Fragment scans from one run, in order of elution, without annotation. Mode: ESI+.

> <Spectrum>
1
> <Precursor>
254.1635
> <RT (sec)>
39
mass/charge  Abundance
70.0630  0.049
98.0593  0.121
110.0680  0.037
125.0721  0.200
138.0909  0.029
165.0673  0.029
167.1186  0.182
194.1295  0.121
195.1139  1.000
196.1174  0.088
197.1195  0.043
198.9185  0.044
234.9469  0.045
236.9494  0.030
END

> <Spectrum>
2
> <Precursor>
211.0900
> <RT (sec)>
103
mass/charge  Abundance
70.0600  0.107
95.0586  0.101
98.0649  0.091
110.0695  0.114
140.0527  0.091
141.0502  0.095
168.0673  1.000
169.0712  0.322
179.0009  0.098
183.0886  0.401
193.0737  0.129
196.0623  0.823
197.0679  0.158
198.0631  0.088
END

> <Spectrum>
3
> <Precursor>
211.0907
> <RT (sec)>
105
mass/charge  Abundance
95.0522  0.091
110.0760  0.073
120.0840  0.076
133.9945  0.076
138.1207  0.073
152.0750  0.091
154.0728  0.111
166.0594  0.088
168.0691  1.000
169.0764  0.135
183.0903  0.727
192.0828  0.085
196.0622  0.519
197.0739  0.082
END

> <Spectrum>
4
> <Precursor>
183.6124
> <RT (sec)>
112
mass/charge  Abundance
83.0536  0.082
110.0719  1.000
116.0741  0.129
119.0596  0.129
167.0880  0.071
END

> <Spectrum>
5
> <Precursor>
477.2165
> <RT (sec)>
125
mass/charge  Abundance
102.0560  0.145
151.0620  0.141
155.0848  0.078
157.0967  0.091
166.0515  0.075
168.0660  0.117
214.0537  0.308
229.1527  1.000
230.1550  0.176
237.1171  0.087
245.0780  0.087
338.1592  0.120
378.1244  0.118
473.7338  0.071
END

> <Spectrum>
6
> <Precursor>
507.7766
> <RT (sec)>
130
mass/charge  Abundance
110.0700  0.231
155.0910  0.183
208.1064  0.134
217.1173  1.000
235.1196  0.114
237.1232  0.110
244.1286  0.127
246.1207  0.173
266.1277  0.300
314.1703  0.377
345.1669  0.127
346.1526  0.120
363.1819  0.262
474.2141  0.218
END

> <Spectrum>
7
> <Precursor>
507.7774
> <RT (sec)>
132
mass/charge  Abundance
110.0706  0.255
155.0936  0.169
181.0962  0.214
191.0807  0.184
208.1084  0.181
217.1201  1.000
235.1185  0.175
237.1181  0.233
266.1267  0.344
314.1708  0.865
345.1702  0.231
346.1515  0.194
363.1771  0.270
474.2108  0.417
END

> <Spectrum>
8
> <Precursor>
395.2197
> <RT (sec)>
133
mass/charge  Abundance
86.0936  0.157
110.0708  1.000
155.0941  0.650
156.0947  0.184
181.0907  0.210
208.1021  0.213
217.1162  0.601
221.0961  0.242
235.1179  0.152
249.1009  0.431
266.1235  0.507
267.1364  0.149
293.1941  0.204
345.1635  0.172
END

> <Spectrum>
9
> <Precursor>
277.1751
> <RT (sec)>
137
mass/charge  Abundance
70.0656  0.762
84.0439  0.146
86.0965  0.396
98.0602  0.188
130.0490  0.488
137.0667  0.180
147.0794  0.617
169.1353  0.648
183.1469  1.000
184.1564  0.131
194.1203  0.156
211.1432  0.471
227.1049  0.410
264.2021  0.305
END

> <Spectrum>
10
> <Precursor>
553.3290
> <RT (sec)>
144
mass/charge  Abundance
147.0783  0.237
167.0795  0.337
183.1532  0.213
211.1461  0.563
212.1031  0.460
228.1359  0.267
229.1557  1.000
230.1187  0.470
244.1278  0.817
245.1164  0.267
309.1443  0.353
325.1847  0.170
343.1923  0.173
405.2102  0.173
END

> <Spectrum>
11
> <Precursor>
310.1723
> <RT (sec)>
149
mass/charge  Abundance
70.0650  0.400
84.0754  0.181
104.0538  0.196
120.0820  0.264
125.0732  0.083
130.0858  0.216
147.1131  0.393
148.1153  0.068
181.0920  0.103
217.1353  0.707
227.1498  0.074
244.1657  1.000
245.1596  0.213
300.1754  0.176
END

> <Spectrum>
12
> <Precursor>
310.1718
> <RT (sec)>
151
mass/charge  Abundance
70.0648  0.379
84.0768  0.134
104.0536  0.295
120.0813  0.319
125.0731  0.086
129.0997  0.124
130.0832  0.330
147.1121  0.528
209.1317  0.104
217.1337  0.498
226.1614  0.134
244.1658  1.000
245.1613  0.091
300.1720  0.145
END

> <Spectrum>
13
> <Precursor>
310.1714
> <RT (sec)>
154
mass/charge  Abundance
70.0644  0.507
71.0667  0.090
84.0780  0.239
104.0536  0.248
120.0806  0.588
129.1015  0.127
130.0842  0.154
147.1125  0.436
209.1333  0.076
217.1346  0.419
226.1555  0.201
244.1655  1.000
245.1637  0.268
300.1732  0.247
END

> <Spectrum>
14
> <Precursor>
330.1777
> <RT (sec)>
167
mass/charge  Abundance
70.0606  0.286
72.0789  0.202
102.0495  0.146
120.0814  0.279
141.1015  0.267
169.0956  1.000
183.1091  0.195
200.1212  0.105
217.1317  0.349
227.1066  0.107
229.1123  0.126
247.1272  0.119
270.1588  0.453
298.1559  0.419
END

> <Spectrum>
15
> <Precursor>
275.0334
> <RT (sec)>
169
mass/charge  Abundance
120.0842  0.060
123.0147  0.076
134.0612  0.058
137.0080  0.069
140.9671  0.061
141.0352  0.060
159.0711  0.108
174.0555  0.061
210.0836  0.065
213.1248  0.067
231.1231  0.060
259.1034  0.058
260.0996  0.063
275.0305  1.000
END

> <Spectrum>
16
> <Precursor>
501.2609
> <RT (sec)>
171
mass/charge  Abundance
120.0844  0.237
136.0762  0.187
155.0850  0.206
183.0926  0.195
184.0757  0.271
199.1115  0.202
213.0879  0.622
217.1263  0.248
229.0966  0.546
230.1144  1.000
231.1215  0.260
233.1280  0.229
240.1689  0.195
261.1245  0.260
END

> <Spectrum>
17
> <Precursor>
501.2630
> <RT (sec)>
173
mass/charge  Abundance
70.0648  0.137
136.0738  0.195
155.0831  0.196
183.1481  0.265
213.0859  0.297
217.1346  0.160
229.1046  0.113
230.1136  1.000
233.1248  0.267
245.1295  0.180
252.1327  0.265
261.1230  0.171
301.1910  0.134
337.2224  0.296
END

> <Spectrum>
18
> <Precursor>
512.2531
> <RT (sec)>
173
mass/charge  Abundance
70.0622  0.223
136.0721  0.938
217.1280  1.000
230.1121  0.249
233.1255  0.399
244.1112  0.228
252.0927  0.264
261.1237  0.244
262.1335  0.249
337.2189  0.238
359.1939  0.192
501.2665  0.301
502.2673  0.342
506.2620  0.218
END

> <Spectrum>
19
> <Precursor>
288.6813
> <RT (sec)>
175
mass/charge  Abundance
70.0630  0.097
83.0479  0.114
110.0709  1.000
111.0683  0.091
116.0773  0.242
133.0669  0.094
152.0912  0.091
178.1342  0.182
184.0767  0.122
212.0841  0.108
223.1537  0.402
231.0071  0.091
256.1776  0.114
267.0954  0.100
END

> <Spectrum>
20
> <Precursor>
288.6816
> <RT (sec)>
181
mass/charge  Abundance
70.0655  0.200
82.0576  0.110
86.0994  0.119
110.0711  1.000
116.0723  0.255
144.0335  0.126
169.0715  0.123
175.0577  0.113
178.1317  0.697
181.0194  0.119
223.1543  0.542
229.1507  0.145
251.1449  0.406
270.1850  0.152
END

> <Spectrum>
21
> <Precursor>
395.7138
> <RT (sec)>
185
mass/charge  Abundance
136.0744  0.823
169.1294  0.142
217.1378  0.208
221.0698  0.115
229.1488  0.292
233.1284  0.191
238.1232  0.115
245.1286  1.000
261.1211  0.174
273.1186  0.170
286.1674  0.240
302.1565  0.194
371.7137  0.132
390.1687  0.115
END

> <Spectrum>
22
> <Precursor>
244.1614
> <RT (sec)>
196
mass/charge  Abundance
91.0500  0.153
154.0682  0.215
158.0597  0.166
159.0649  1.000
160.0726  0.337
162.0563  0.159
172.0744  0.656
174.0582  0.245
175.0632  0.337
184.0765  0.405
185.0831  0.331
186.0650  0.209
187.0808  0.172
199.0985  0.196
END

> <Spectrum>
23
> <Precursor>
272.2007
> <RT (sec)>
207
mass/charge  Abundance
146.0522  0.062
158.0585  0.073
159.0681  0.177
172.0807  0.062
175.0575  0.083
180.0771  0.066
184.0740  0.220
185.0793  0.145
186.0878  0.064
199.0984  0.068
202.0865  0.124
215.1300  0.064
270.1842  0.243
272.2030  1.000
END

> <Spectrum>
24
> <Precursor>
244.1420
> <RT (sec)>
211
mass/charge  Abundance
116.0465  0.126
130.0691  0.135
158.0584  0.437
159.0649  1.000
160.0709  0.284
162.0538  0.290
172.0717  0.376
175.0627  0.325
182.0583  0.106
183.0686  0.181
184.0739  0.469
197.0845  0.144
216.1004  0.129
242.1495  0.149
END

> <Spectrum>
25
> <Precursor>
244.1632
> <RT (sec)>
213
mass/charge  Abundance
146.0601  0.083
155.0691  0.125
159.0687  1.000
160.0753  0.085
170.0592  0.139
172.0767  0.374
175.0662  0.190
183.0718  0.119
184.0767  0.190
185.0817  0.190
186.0900  0.116
199.0897  0.085
202.0868  0.081
242.1598  0.114
END

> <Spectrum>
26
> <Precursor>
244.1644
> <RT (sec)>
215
mass/charge  Abundance
130.0634  0.124
156.0790  0.061
159.0681  1.000
160.0688  0.135
162.0517  0.050
172.0751  0.376
173.0748  0.119
175.0683  0.165
176.0545  0.051
183.1073  0.048
184.0777  0.268
185.0815  0.112
186.0811  0.066
202.0830  0.058
END

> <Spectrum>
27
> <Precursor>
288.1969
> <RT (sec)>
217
mass/charge  Abundance
145.0451  0.139
159.0680  0.421
162.0531  0.249
172.0724  0.273
175.0618  0.377
184.0741  0.279
186.0943  0.178
188.0705  0.117
198.0838  0.216
200.0713  0.169
270.1838  0.484
271.1946  0.156
286.1787  0.385
288.1964  1.000
END

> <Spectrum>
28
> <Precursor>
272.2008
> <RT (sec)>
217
mass/charge  Abundance
130.0694  0.062
143.0942  0.083
159.0668  0.373
171.0749  0.088
172.0757  0.131
173.0816  0.065
175.0578  0.085
184.0740  0.382
185.0804  0.313
186.0862  0.152
198.0966  0.097
216.1038  0.118
270.1838  0.394
272.2014  1.000
END

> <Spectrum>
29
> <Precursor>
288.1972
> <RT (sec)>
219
mass/charge  Abundance
146.0603  0.107
158.0600  0.153
159.0661  0.387
172.0701  0.411
173.0849  0.092
175.0675  0.285
184.0770  0.482
186.0618  0.122
196.0705  0.090
198.0867  0.192
268.1716  0.139
270.1887  0.659
286.1825  0.567
288.1995  1.000
END

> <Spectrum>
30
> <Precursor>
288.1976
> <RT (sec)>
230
mass/charge  Abundance
159.0681  0.860
160.0733  0.191
170.0895  0.142
172.0704  0.234
173.0789  0.097
175.0618  0.251
184.0763  0.340
188.0755  0.183
198.0906  0.464
199.0975  0.185
268.1715  0.107
270.1832  1.000
271.1895  0.176
286.1779  0.518
END

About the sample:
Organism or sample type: Pseudomonas aeruginosa
Acquired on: microTOF LC
Preparation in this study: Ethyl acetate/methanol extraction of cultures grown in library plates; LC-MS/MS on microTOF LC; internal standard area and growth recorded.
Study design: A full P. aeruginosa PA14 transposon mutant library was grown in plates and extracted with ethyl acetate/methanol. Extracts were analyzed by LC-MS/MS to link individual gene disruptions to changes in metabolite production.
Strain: PA14
Genotype: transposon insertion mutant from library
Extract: ethyl acetate/methanol
Dataset: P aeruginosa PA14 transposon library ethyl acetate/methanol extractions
